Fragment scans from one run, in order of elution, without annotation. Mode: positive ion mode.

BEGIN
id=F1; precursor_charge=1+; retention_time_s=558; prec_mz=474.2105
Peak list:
* 223.028 Th, 5
* 277.007 Th, 9
* 351.131 Th, 8
* 369.148 Th, 6
* 387.154 Th, 19
* 405.163 Th, 100
* 410.172 Th, 13
* 423.174 Th, 13
* 428.179 Th, 27
END

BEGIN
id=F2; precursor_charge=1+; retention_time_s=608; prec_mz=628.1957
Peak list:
* 57.907 Th, 5
* 73.048 Th, 21
* 91.058 Th, 100
* 114.074 Th, 17
* 149.046 Th, 9
* 167.057 Th, 19
* 223.065 Th, 46
* 225.044 Th, 42
* 227.024 Th, 11
* 268.979 Th, 13
* 281.052 Th, 10
* 283.032 Th, 6
* 285.011 Th, 37
* 291.310 Th, 5
* 297.085 Th, 9
* 299.062 Th, 40
* 303.022 Th, 20
* 355.070 Th, 89
* 359.031 Th, 25
* 371.102 Th, 44
* 373.084 Th, 19
* 429.090 Th, 8
END

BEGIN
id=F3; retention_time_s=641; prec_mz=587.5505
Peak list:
* 54.044 Th, 5
* 59.910 Th, 5
* 81.911 Th, 9
* 81.918 Th, 15
* 81.923 Th, 7
* 250.179 Th, 100
* 250.203 Th, 9
* 569.630 Th, 7
* 587.551 Th, 32
END

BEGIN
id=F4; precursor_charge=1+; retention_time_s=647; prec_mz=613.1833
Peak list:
* 73.047 Th, 24
* 91.058 Th, 100
* 91.872 Th, 7
* 92.057 Th, 12
* 93.055 Th, 23
* 114.074 Th, 21
* 167.057 Th, 17
* 221.085 Th, 7
* 239.097 Th, 19
* 241.095 Th, 20
* 270.979 Th, 10
* 279.061 Th, 8
* 285.010 Th, 8
* 287.010 Th, 21
* 299.062 Th, 10
* 301.063 Th, 22
* 305.019 Th, 14
* 310.137 Th, 7
* 351.916 Th, 7
* 355.075 Th, 8
* 356.075 Th, 12
* 357.069 Th, 42
* 358.072 Th, 23
* 359.069 Th, 33
* 375.080 Th, 12
* 403.974 Th, 7
* 420.997 Th, 8
* 468.856 Th, 7
END

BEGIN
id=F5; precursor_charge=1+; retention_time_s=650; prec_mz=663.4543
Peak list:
* 55.002 Th, 3
* 57.070 Th, 72
* 91.055 Th, 4
* 91.871 Th, 5
* 147.117 Th, 8
* 180.064 Th, 4
* 251.048 Th, 14
* 307.111 Th, 4
* 309.772 Th, 4
* 327.079 Th, 100
* 383.141 Th, 58
* 439.204 Th, 74
* 495.267 Th, 88
* 551.329 Th, 57
* 551.405 Th, 5
* 607.393 Th, 30
* 663.456 Th, 6
END

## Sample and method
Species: Cyanobacteria
Mass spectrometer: Q Exactive
Study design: Extracts and fractions of a cyanobacterium (strain 2286) were analysed by LC-MS/MS on a Q Exactive to benchmark data-dependent acquisition settings. Runs include crude extract, SPE fractions, and solvent blanks.
Method: Q Exactive positive, data-dependent top 25
Data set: Cyanobacteria 2286 metabolomics on Q Exactive
Repository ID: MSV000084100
